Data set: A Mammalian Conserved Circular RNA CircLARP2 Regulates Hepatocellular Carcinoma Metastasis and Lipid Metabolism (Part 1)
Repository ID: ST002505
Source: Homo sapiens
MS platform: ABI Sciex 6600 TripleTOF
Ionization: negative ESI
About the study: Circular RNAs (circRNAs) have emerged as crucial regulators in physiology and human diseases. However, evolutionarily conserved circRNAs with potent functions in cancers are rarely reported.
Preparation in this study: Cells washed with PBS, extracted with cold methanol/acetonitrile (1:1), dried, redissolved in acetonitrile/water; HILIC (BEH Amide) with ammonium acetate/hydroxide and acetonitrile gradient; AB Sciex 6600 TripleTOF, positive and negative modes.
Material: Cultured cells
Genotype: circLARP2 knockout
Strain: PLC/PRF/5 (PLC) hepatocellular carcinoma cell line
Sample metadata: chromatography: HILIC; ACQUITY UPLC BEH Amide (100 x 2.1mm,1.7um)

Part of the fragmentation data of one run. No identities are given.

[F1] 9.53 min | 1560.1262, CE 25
168.0430 32
224.0698 20
253.2181 999
254.2216 14
255.2335 27
279.2333 20
281.2495 833
282.2530 14
301.9018 26
478.2939 36
488.3167 11
506.3269 50
742.5425 949
743.5411 30
802.5601 40

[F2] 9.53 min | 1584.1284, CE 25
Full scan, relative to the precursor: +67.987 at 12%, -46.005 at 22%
76.1176 36
168.0432 61
200.4395 41
253.2181 999
255.2343 564
259.2430 80
281.2494 481
302.0594 43
303.2339 902
329.2490 234
480.3111 105
562.3001 45
716.5295 612
742.5471 241
742.6834 41
766.5417 287
792.5602 640
989.0782 47

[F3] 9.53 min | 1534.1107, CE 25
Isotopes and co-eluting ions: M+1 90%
168.0434 27
224.0696 22
227.2022 14
253.2181 999
254.2221 13
255.2339 258
281.2496 418
478.2959 23
480.3114 35
506.3275 18
716.5265 450
717.5303 19
742.5423 472
743.5385 17
776.5438 19
802.5675 15

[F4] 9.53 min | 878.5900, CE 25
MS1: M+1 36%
78.9582 11
168.0429 39
224.0693 24
231.2119 17
253.2178 34
281.2496 615
285.2594 56
301.9548 13
302.7521 10
329.2499 999
357.2820 21
488.3144 12
506.3275 74
554.3320 10
818.5736 424

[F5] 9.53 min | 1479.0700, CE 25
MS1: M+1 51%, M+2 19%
78.9579 40
140.0110 33
196.0391 35
203.1802 39
253.2189 34
255.2331 162
257.2284 175
258.2317 43
281.2494 326
301.2183 999
302.2217 291
418.2703 33
436.2846 161
437.2904 55
687.5434 128
720.4999 366
721.5032 348
747.5227 321

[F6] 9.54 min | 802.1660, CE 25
168.0433 38
224.0695 19
253.2181 999
255.2341 17
279.2339 39
281.2495 838
478.2971 38
488.3185 11
506.3282 31
742.5424 486

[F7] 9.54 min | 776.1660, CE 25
168.0428 20
213.9000 12
224.0700 19
227.2022 13
253.2181 999
255.2337 436
281.2493 18
478.2968 15
480.3124 46
716.5266 353

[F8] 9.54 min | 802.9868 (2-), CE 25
168.0440 38
224.0694 22
253.2180 999
254.2216 99
255.2336 20
267.2336 11
279.2346 50
281.2496 881
282.2527 94
460.2847 23
478.2967 38
488.3163 11
506.3291 46
507.3332 13
742.5426 846
743.5454 262
1455.2018 10

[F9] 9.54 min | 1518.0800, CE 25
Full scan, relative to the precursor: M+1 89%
78.9581 451
152.9958 599
203.7792 85
253.2200 194
255.2334 554
277.2189 97
281.2499 777
283.2668 234
391.2260 385
409.2391 162
417.2425 418
419.2604 231
435.2529 164
551.7492 82
673.4852 999
699.5032 408
760.5186 779
786.5325 238

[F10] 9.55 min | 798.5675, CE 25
78.9580 85
85.0600 71
85.0929 63
107.9123 63
122.9928 73
202.2174 68
303.2345 999
452.3134 122
711.5059 75
738.5486 423

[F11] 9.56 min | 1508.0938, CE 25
78.9581 16
152.9962 15
168.0426 24
227.2019 24
253.2180 999
255.2337 353
281.2498 61
327.2355 14
355.3879 12
409.1384 16
462.3002 13
478.2950 15
480.3123 52
689.5674 39
690.5644 31
716.5262 757
717.5313 18
776.5466 36

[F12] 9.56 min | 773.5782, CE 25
78.9581 36
152.9949 76
168.0427 95
253.2184 19
256.7482 11
279.2348 14
281.2495 999
282.2539 13
283.2442 37
324.3504 12
327.2345 70
417.2433 26
463.6566 12
464.3200 19
491.2777 21
509.2918 20
713.5625 452

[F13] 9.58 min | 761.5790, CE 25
78.9582 408
152.9955 765
253.2178 158
254.2214 115
255.2338 621
256.2369 426
281.2497 255
282.2528 205
283.2654 439
284.2689 311
391.2268 345
392.2307 289
409.2374 118
410.2394 125
419.2580 229
420.2621 266
674.4880 999
701.5625 523

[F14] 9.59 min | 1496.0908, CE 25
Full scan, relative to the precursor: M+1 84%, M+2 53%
100.9764 119
133.9870 125
227.2022 149
241.2177 964
253.2186 999
255.2337 836
277.2200 232
281.2500 299
301.9477 526
303.2336 258
305.2527 188
704.5338 630
716.5284 813
738.5050 201
943.7303 130

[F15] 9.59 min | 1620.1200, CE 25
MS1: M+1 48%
95.3431 193
180.1443 239
241.0123 350
281.2505 612
307.2650 312
317.4066 213
347.4712 233
493.4293 238
861.5509 468
862.5520 617
887.5723 926
888.5772 999

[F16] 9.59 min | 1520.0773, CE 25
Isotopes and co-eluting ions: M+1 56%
78.9580 149
140.0108 83
152.9951 159
255.2341 186
281.2497 818
282.2518 106
283.2410 357
301.9489 141
327.2347 999
417.2444 74
478.2959 108
673.4827 81
674.4872 150
700.4929 70
761.5236 68
762.5129 100
788.5273 804
1340.7278 76

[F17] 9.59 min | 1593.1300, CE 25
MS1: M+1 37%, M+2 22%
253.2183 649
254.2220 139
255.2333 360
279.2333 756
280.2365 180
281.2496 602
282.2534 155
283.2414 312
327.2343 999
328.2367 351
419.2596 96
464.3131 249
465.3203 106
742.5439 876
743.5456 641
774.5483 770
775.5507 747
861.5526 151

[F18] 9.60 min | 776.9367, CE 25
168.0428 27
224.0695 19
227.2014 16
253.2181 999
254.2215 94
255.2338 341
256.2380 39
281.2502 14
462.3034 10
480.3123 43
481.3157 11
716.5269 179
717.5292 79

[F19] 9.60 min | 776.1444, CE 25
168.0428 27
224.0687 20
227.2018 17
253.2181 999
255.2339 366
281.2484 18
478.2967 11
480.3122 57
716.5264 346

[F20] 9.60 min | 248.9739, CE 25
248.9740 999

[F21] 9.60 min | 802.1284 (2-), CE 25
168.0426 24
224.0706 16
253.2180 354
255.2337 236
279.2339 641
281.2498 402
462.3040 11
478.2965 24
480.3087 36
506.3253 22
742.5427 999

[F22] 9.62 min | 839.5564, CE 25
78.9582 451
130.8327 373
152.9955 955
283.2653 904
284.2687 999
285.2722 577
331.2565 402
420.2592 653
421.2677 481
752.5253 867

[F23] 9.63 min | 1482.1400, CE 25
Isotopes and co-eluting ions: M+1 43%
78.9579 63
89.0641 51
168.0426 174
242.8997 46
253.2176 139
255.2329 65
262.0909 60
689.5645 993
690.5671 999
716.5295 79
717.5413 62
992.8339 59

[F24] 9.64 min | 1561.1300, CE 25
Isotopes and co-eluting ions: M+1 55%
168.0429 54
224.0699 23
253.2181 418
253.2469 22
254.2211 103
255.2340 381
256.2371 100
279.2339 999
280.2375 244
281.2496 362
282.2532 95
480.3113 51
717.5392 16
742.5430 750
743.5459 684
768.5629 17
802.5671 32
803.5712 26

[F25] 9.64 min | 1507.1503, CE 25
78.9581 39
168.0428 93
253.2179 45
255.2340 28
279.2336 69
281.2500 39
301.8984 11
689.5635 999
690.5703 28
742.5414 74
749.5816 14

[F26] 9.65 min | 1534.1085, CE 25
168.0431 48
227.2036 31
253.2181 999
255.2337 458
255.2609 27
279.2339 614
279.2679 44
281.2491 269
327.2364 63
480.3146 81
689.5637 204
690.5645 179
698.5523 37
716.5254 618
742.5424 748
769.5674 34
774.5422 133
1131.5475 26

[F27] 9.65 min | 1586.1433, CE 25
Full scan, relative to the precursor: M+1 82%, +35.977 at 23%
95.4550 26
125.3230 27
168.0428 54
217.8763 31
253.2184 223
255.2343 198
279.2338 999
279.2680 63
281.2497 415
301.8706 45
305.2472 37
307.2674 30
506.3255 44
731.7270 36
742.5427 417
768.5586 488
1438.4342 36
1442.7926 33

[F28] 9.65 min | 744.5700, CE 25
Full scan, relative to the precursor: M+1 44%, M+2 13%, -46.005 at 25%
89.0236 582
101.0236 422
113.0235 217
119.0344 394
143.0344 74
161.0453 83
179.0561 116
253.2174 117
254.2216 104
255.2336 190
256.2370 104
257.2409 61
279.2336 303
280.2371 325
281.2446 204
282.2531 103
536.5066 999
698.5610 982

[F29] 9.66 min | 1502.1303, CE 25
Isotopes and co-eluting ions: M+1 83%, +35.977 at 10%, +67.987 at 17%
83.0307 38
89.0237 76
101.0237 56
119.0341 47
164.7427 33
168.0435 36
253.2183 309
255.2334 281
279.2341 814
280.2356 39
281.2489 297
480.3137 39
536.5055 194
663.8483 33
698.5598 363
742.3930 55
742.5433 999
802.5615 57

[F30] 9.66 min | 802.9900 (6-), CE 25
168.0430 13
253.2182 145
254.2211 11
255.2338 121
256.2364 11
279.2339 312
280.2370 39
281.2495 130
282.2522 13
480.3146 23
742.5426 999
743.5463 438

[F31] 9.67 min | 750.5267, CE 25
78.9581 58
168.0429 188
169.0458 16
227.2017 17
255.2334 16
689.5637 46
690.5666 999

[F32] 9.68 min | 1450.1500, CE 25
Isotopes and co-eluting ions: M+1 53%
78.9580 131
168.0422 181
253.8109 92
264.1740 94
283.0544 91
301.9010 259
354.6548 94
530.3873 111
563.9431 113
689.5639 999
690.5662 885
698.5593 130
855.3868 138

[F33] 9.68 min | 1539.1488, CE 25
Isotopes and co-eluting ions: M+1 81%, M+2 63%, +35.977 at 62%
78.9581 121
79.9182 87
82.1550 71
87.1369 79
87.5851 79
88.5725 77
95.3755 83
109.3390 77
157.1551 75
168.0429 138
279.3000 83
689.5622 999
883.6458 86
1188.8257 97

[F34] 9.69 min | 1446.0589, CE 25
90.0479 19
128.1279 17
140.0117 32
192.1903 22
227.2017 104
243.2365 20
253.2180 999
255.2339 349
281.2494 180
301.2190 34
312.0560 17
384.2385 18
452.2798 30
688.4953 479
746.5193 38
1391.4935 20

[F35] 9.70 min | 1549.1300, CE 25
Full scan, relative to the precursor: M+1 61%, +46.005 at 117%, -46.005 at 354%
130.5840 230
241.2177 517
253.2180 642
255.2343 445
269.2498 403
279.2340 907
281.2494 999
301.9665 398
447.6014 260
519.3685 240
730.5394 492
731.5447 335
742.5452 594
743.5432 350
769.5609 279
1303.3774 238
1328.5233 250
1348.6906 297

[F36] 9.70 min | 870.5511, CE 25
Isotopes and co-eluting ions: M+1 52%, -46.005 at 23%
112.9849 999
116.9167 19
177.0358 20
666.0575 19

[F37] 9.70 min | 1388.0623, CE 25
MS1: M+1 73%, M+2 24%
227.2018 89
253.2180 999
253.2471 59
255.2335 337
281.2502 140
301.9502 81
372.4303 41
452.2798 62
516.8788 38
555.4265 39
569.5119 38
688.4975 563

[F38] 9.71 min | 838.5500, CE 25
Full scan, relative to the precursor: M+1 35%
78.9581 613
152.9954 979
153.9985 218
283.2662 999
284.2694 979
285.2712 359
328.2365 224
329.2483 223
330.2546 299
331.2554 235
419.2598 435
420.2629 578
421.2628 375
438.2735 175
750.5182 205
751.5217 919
778.5731 330
838.5470 329

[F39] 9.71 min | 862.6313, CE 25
78.9582 248
89.0236 209
152.9954 370
223.0019 267
241.0125 999
255.2337 250
279.2344 453
280.2366 322
281.2500 195
283.2691 354
284.2686 196
307.2652 277
308.2688 221
327.2339 317
328.2378 385
329.2411 189
419.2564 179
802.5689 391

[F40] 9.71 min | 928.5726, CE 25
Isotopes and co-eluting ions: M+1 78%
81.9953 93
86.9505 74
112.9849 999
159.0816 86
195.2075 76
233.7394 88
301.8969 147
627.3486 92

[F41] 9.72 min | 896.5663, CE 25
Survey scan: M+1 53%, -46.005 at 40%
112.9849 999
146.1072 22
164.1157 20
234.9684 19
253.8902 21
279.2372 26
527.6243 20
543.4277 19
820.1611 22

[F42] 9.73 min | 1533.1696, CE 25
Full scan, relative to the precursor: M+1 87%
78.0931 40
78.9580 61
84.6142 41
92.4641 34
168.0427 78
253.2180 69
279.2355 102
281.2497 143
564.1257 37
689.5627 999
766.6390 45
768.5586 67
1125.9271 51
1211.5029 42

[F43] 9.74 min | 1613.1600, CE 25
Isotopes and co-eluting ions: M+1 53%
78.9581 51
95.0090 28
168.0428 41
178.6134 35
195.0530 32
245.4213 32
256.9083 32
279.2342 999
280.2371 333
281.2502 629
282.2532 183
399.7860 31
504.3164 39
768.5595 517
769.5632 523
1070.2104 45
1082.6503 36

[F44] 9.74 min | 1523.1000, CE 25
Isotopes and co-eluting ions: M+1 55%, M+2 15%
108.2574 22
140.0120 38
141.4664 20
196.0394 28
253.2194 64
255.2035 30
255.2337 470
256.2374 109
259.2441 75
303.2339 999
304.2382 294
395.6585 23
452.2804 77
460.1387 20
738.5092 344
739.5150 323
908.8054 24
931.1796 23

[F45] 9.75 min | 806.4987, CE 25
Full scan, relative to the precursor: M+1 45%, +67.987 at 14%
100.9106 20
140.0106 23
253.2180 29
254.2197 23
255.2339 563
256.2378 32
259.2437 64
271.0446 21
271.2283 107
279.2338 23
280.2373 64
281.2490 210
282.2451 30
303.2340 999
327.2349 23
452.2814 71
738.5103 316
746.5704 252

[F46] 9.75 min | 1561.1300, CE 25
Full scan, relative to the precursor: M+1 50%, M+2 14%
253.2183 731
255.2331 558
256.2372 109
279.2341 999
280.2366 323
281.2503 527
281.2815 101
282.2528 114
297.5975 92
403.7279 96
716.5286 205
742.2292 88
742.5435 639
743.5499 490
768.5573 162
769.5550 183
975.6993 90
1017.1186 96

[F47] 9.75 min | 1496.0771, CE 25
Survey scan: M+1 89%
78.9585 21
100.0532 17
110.9860 16
140.0116 33
196.0373 27
253.2186 37
255.2339 443
255.2622 32
259.2448 61
284.0672 20
303.2339 999
320.0164 17
452.2817 81
510.6106 20
585.7052 18
738.5113 499
1400.6045 25

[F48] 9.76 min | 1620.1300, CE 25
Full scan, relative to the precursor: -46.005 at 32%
78.9581 110
152.9959 131
239.9242 90
241.0123 150
279.2333 999
281.2487 515
283.2692 109
301.9483 225
327.2344 519
419.2566 118
466.3311 103
768.5637 721
776.5670 480
802.5728 120
836.5552 106
861.5525 495
862.5477 436
1082.5885 106

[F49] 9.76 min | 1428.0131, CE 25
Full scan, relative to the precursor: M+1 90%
78.9584 31
140.0119 38
150.9518 23
167.9716 24
253.2183 332
255.2333 490
259.2442 60
281.2488 40
303.2339 999
452.2816 103
526.5837 25
688.4963 118
738.5104 438
1040.8813 31
1157.7285 29

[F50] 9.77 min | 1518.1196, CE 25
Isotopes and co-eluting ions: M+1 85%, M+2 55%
78.9581 105
122.7269 77
227.2021 979
243.1857 81
246.9896 71
264.5755 79
279.2336 999
281.2495 576
283.2651 146
419.2622 77
464.3143 84
571.0742 88
609.8452 73
674.5165 747
768.5594 713
818.4667 80
828.9275 87
992.1999 79

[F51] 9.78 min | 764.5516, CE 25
78.9585 20
140.0113 62
196.0385 38
227.2023 30
241.2180 699
255.2338 560
259.2444 79
269.2489 21
281.2497 468
285.2604 19
303.2340 999
305.2499 17
329.2500 363
452.2813 23
460.2843 19
478.2974 80
480.3123 28
704.5276 271

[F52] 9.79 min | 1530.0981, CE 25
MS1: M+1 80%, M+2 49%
78.9583 28
98.3557 21
106.3953 19
140.0115 45
196.0382 26
253.2174 79
255.2337 401
259.2438 72
281.2499 62
301.9550 35
303.2340 999
329.2520 25
331.2325 24
452.2814 99
492.3958 25
661.8021 24
738.5092 406
1096.7810 22

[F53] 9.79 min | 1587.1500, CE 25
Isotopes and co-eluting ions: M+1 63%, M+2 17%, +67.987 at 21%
112.9848 147
126.2597 68
195.1887 67
253.2188 170
255.2331 290
279.2342 999
280.2377 207
281.2494 398
281.3463 75
282.2525 130
459.0375 67
463.5898 60
475.0596 58
742.5449 325
743.5474 288
768.5543 261
769.5597 370
906.6046 67

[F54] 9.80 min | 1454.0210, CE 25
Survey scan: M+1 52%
140.0115 60
196.0391 40
227.2019 140
241.2178 86
253.2182 474
255.2332 387
259.2415 54
281.2498 481
303.2339 999
329.2494 95
406.3971 35
478.2961 48
491.6803 39
674.5141 85
704.5286 76
714.5137 166
738.5132 264
764.5297 213

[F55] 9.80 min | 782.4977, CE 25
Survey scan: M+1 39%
82.0289 24
182.1820 24
253.2180 999
281.2496 583
304.2410 25
478.2954 51
685.8101 28
714.5116 367
759.3191 29
782.5047 71

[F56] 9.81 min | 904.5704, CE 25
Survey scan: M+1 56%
112.9849 999
253.2180 84
279.2333 80
281.2503 192
329.2487 97
355.2672 60
357.2802 43
844.5909 58

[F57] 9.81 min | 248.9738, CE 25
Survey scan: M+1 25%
108.9983 7
248.9740 999

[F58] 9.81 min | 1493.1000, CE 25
227.2015 999
253.2180 407
255.2338 511
279.2336 591
301.8817 175
301.9508 148
301.9725 216
353.6671 200
674.5103 480
675.5213 480
701.5609 360
742.5394 214
743.5428 335

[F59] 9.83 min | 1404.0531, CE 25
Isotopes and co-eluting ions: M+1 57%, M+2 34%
178.9343 31
253.2180 999
255.2341 46
274.0203 34
281.2496 522
295.7852 30
301.9029 66
304.0753 32
478.2970 36
688.4950 88
714.5107 408
910.6771 32

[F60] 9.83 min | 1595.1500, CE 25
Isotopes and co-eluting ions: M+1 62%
253.2197 395
255.2334 619
279.2332 898
280.2360 273
281.2498 340
283.2447 294
326.4984 236
327.2340 999
328.2383 281
400.4361 212
497.7668 235
742.5442 536
743.5489 457
776.5685 830
777.5612 680
1040.7937 259
1099.3768 238
1441.8669 228

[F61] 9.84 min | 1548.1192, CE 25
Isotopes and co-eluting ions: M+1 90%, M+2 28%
140.0118 74
196.0384 42
241.2185 184
253.2183 275
255.2341 146
259.2446 60
279.2331 167
281.2500 710
301.9491 125
303.2341 999
329.2498 152
467.9663 45
478.2988 106
704.5291 113
714.5087 46
730.5330 47
764.5278 525
768.5588 119

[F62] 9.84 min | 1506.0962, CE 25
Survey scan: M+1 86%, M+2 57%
81.6112 21
196.0381 27
210.0531 20
225.3466 21
253.2181 999
254.2217 28
255.2341 65
281.2496 539
281.2765 19
303.2343 93
304.2380 36
329.2484 27
478.2956 40
688.4964 46
714.5115 380

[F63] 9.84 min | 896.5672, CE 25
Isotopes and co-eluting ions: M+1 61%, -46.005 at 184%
112.9851 999
154.1900 67
166.0441 68
172.0886 71
301.9082 80
828.8687 71

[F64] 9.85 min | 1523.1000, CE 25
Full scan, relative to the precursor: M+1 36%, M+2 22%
241.2179 85
253.2182 186
254.2218 55
255.2345 173
259.2437 82
279.2340 45
281.2497 498
282.2528 110
303.2339 999
304.2373 301
329.2476 42
478.2965 60
704.5276 44
738.5094 61
739.5195 53
743.5440 49
764.5266 249
765.5311 289

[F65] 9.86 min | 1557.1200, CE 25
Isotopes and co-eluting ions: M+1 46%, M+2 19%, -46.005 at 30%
78.9584 37
140.0115 41
241.2181 68
255.2345 125
259.2430 57
281.2497 383
282.2539 123
303.2341 999
304.2375 278
327.2323 44
329.2511 85
478.2936 54
704.5201 49
738.5092 45
764.5261 280
765.5262 278
776.5700 44
777.5683 48

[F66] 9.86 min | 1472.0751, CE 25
80.9130 25
253.2183 999
255.2345 54
281.2497 519
426.9319 30
455.5003 28
688.5008 93
703.0252 32
714.5103 346

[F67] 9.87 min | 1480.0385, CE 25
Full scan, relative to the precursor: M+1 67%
140.0115 38
196.0380 43
227.2031 47
241.2146 32
253.2181 766
255.2345 107
259.2450 43
281.2495 887
301.9519 60
303.2339 999
329.2500 71
478.2974 108
674.5207 38
688.4915 47
700.5322 34
714.5093 261
730.5389 44
764.5268 532

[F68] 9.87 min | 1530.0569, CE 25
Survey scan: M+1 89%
85.6050 24
140.0120 39
141.3458 22
187.0410 20
196.0379 25
196.3025 25
253.2183 26
255.2339 50
259.2449 67
281.2494 415
303.2339 999
304.2364 37
329.2509 33
478.2986 93
528.4982 20
535.6919 21
738.5082 28
764.5268 393

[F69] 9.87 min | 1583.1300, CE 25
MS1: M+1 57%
78.9582 49
140.0113 45
241.2189 116
281.2494 423
282.2541 125
301.9023 71
303.2340 999
304.2372 249
327.2337 91
329.2492 124
330.2551 43
339.2030 43
478.2909 80
730.5410 52
764.5314 246
765.5304 270
776.5618 57
803.5874 48

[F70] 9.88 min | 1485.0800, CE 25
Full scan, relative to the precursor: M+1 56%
137.8926 59
141.9950 63
255.2347 88
259.2447 87
281.2496 352
282.2522 71
303.2337 999
304.2377 340
478.2989 98
599.2673 59
734.1603 63
764.5234 263
765.5306 300

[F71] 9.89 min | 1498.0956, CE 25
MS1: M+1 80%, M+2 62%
253.2183 999
253.2472 63
281.2495 623
303.2346 127
304.2386 101
596.5002 46
714.5096 512
790.0029 39

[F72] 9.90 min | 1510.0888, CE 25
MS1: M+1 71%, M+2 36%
78.9584 23
140.0115 34
190.4964 19
195.8241 19
206.9668 22
217.9269 24
241.2186 58
255.2347 68
259.2446 71
281.2497 499
303.2340 999
329.2512 47
460.2846 34
478.2981 73
704.5278 41
730.5401 50
764.5265 500
765.5302 33

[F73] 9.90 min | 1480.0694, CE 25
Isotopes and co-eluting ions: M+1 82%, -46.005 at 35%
78.9576 31
140.0113 56
196.0378 31
227.2019 39
241.2172 65
253.2183 409
255.2333 78
259.2444 55
279.2350 34
281.2495 712
303.2341 999
329.2493 41
478.2928 102
674.5200 30
704.5327 38
714.5115 182
730.5396 38
764.5264 509

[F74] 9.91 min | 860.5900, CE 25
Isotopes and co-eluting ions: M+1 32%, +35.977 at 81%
112.9848 171
120.8616 56
152.9962 116
241.0107 190
279.2327 199
283.2398 365
327.2347 999
396.0634 62
419.2577 189
434.1507 62
472.3215 114
490.3314 163
536.7183 69
800.5574 425
837.4908 76
